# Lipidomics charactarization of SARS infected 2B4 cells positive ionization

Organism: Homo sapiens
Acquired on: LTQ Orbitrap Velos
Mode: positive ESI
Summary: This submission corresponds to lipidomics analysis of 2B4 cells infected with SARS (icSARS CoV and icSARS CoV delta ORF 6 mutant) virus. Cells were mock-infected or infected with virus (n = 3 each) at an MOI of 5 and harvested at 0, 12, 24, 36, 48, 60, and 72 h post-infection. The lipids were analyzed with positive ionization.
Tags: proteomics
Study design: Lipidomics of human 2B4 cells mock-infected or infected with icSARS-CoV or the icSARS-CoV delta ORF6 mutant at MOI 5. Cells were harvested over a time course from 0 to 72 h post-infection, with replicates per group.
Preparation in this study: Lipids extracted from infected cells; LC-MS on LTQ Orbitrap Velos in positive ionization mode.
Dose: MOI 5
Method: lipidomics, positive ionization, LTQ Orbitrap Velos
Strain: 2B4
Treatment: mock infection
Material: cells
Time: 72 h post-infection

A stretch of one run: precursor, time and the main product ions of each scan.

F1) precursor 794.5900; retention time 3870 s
Main peaks (above 15% of base peak): 184.037, 495.480, 521.523, 522.505, 523.510, 549.531, 551.527, 653.603, 735.576, 777.708. Other peaks (below 15%): 493.401, 494.449, 509.499, 535.497, 537.597, 548.510, 550.534, 576.625, 577.536, 614.641, 776.606, 794.588.

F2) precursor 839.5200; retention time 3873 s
Main peaks (above 15% of base peak): 445.457, 446.462, 447.459, 463.447, 464.480, 465.472, 654.564, 658.668, 779.630, 780.645, 821.522, 822.477. Other peaks (below 15%): 184.021, 339.974, 341.089, 342.069, 466.123, 565.576, 566.544, 653.571, 659.670, 676.658.

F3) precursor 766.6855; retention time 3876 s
Main peaks (above 15% of base peak): 184.072. Other peaks (below 15%): 95.085, 97.100, 109.100, 111.116, 121.100, 123.116, 135.116, 146.980, 211.204, 265.251, 339.287, 467.406, 493.420, 495.437, 521.452, 523.468, 549.483, 577.515, 625.513.

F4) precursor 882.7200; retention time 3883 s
Main peaks (above 15% of base peak): 184.012, 282.974, 622.591, 623.553, 823.710, 865.708. Other peaks (below 15%): 284.080, 286.955, 535.583, 536.550, 537.544, 583.495, 601.579, 609.670, 611.618, 621.518, 699.688, 795.588, 796.532, 797.603, 847.813, 864.243.

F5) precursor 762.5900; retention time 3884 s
Main peaks (above 15% of base peak): 184.010, 184.998, 577.557. Other peaks (below 15%): 186.023, 378.334, 621.555.

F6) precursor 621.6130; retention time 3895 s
Main peaks (above 15% of base peak): 141.178, 155.115, 169.115, 183.183, 197.188, 211.244, 225.254, 239.263, 281.260, 297.236, 309.250, 347.412, 365.347, 565.340, 603.545, 604.548, 621.605. Other peaks (below 15%): 113.150, 263.250, 267.294, 381.471, 612.838.

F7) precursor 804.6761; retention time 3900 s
Main peaks (above 15% of base peak): 184.020, 605.557. Other peaks (below 15%): 185.025, 420.329, 522.564, 533.469, 566.570, 619.658, 663.713, 745.509, 746.560, 786.679, 787.673.

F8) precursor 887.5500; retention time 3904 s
Main peaks (above 15% of base peak): 282.980, 605.566, 627.543. Other peaks (below 15%): 184.007, 269.183, 603.527, 645.665, 869.579, 870.786.

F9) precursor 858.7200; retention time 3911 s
Main peaks (above 15% of base peak): 184.001, 282.943. Other peaks (below 15%): 184.924, 474.415, 561.612, 577.518, 587.594, 594.559, 599.520, 603.599, 673.567, 675.724, 696.686, 717.760, 771.503, 799.534, 840.555, 841.770.

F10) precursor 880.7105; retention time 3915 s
Main peaks (above 15% of base peak): 183.987, 621.497, 821.681. Other peaks (below 15%): 283.002, 286.964, 579.625, 581.559, 598.593, 599.640, 607.643, 622.344, 675.723, 697.616, 739.756, 749.653, 793.547, 794.582, 795.584, 820.702, 822.728, 862.759, 863.747.

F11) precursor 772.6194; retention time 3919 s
Main peaks (above 15% of base peak): 183.994, 631.593, 729.511. Other peaks (below 15%): 433.317, 434.330, 459.267, 460.366, 504.383, 600.639, 713.559, 730.540, 754.612, 755.643.

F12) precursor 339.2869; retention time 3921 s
Main peaks (above 15% of base peak): 95.094, 97.091, 109.128, 121.154, 135.070, 149.090, 163.092, 247.211, 265.232, 303.262, 304.294, 321.288, 322.310. Other peaks (below 15%): 83.078, 123.135, 137.114, 139.133, 151.101, 153.051, 165.101, 177.115, 283.269.
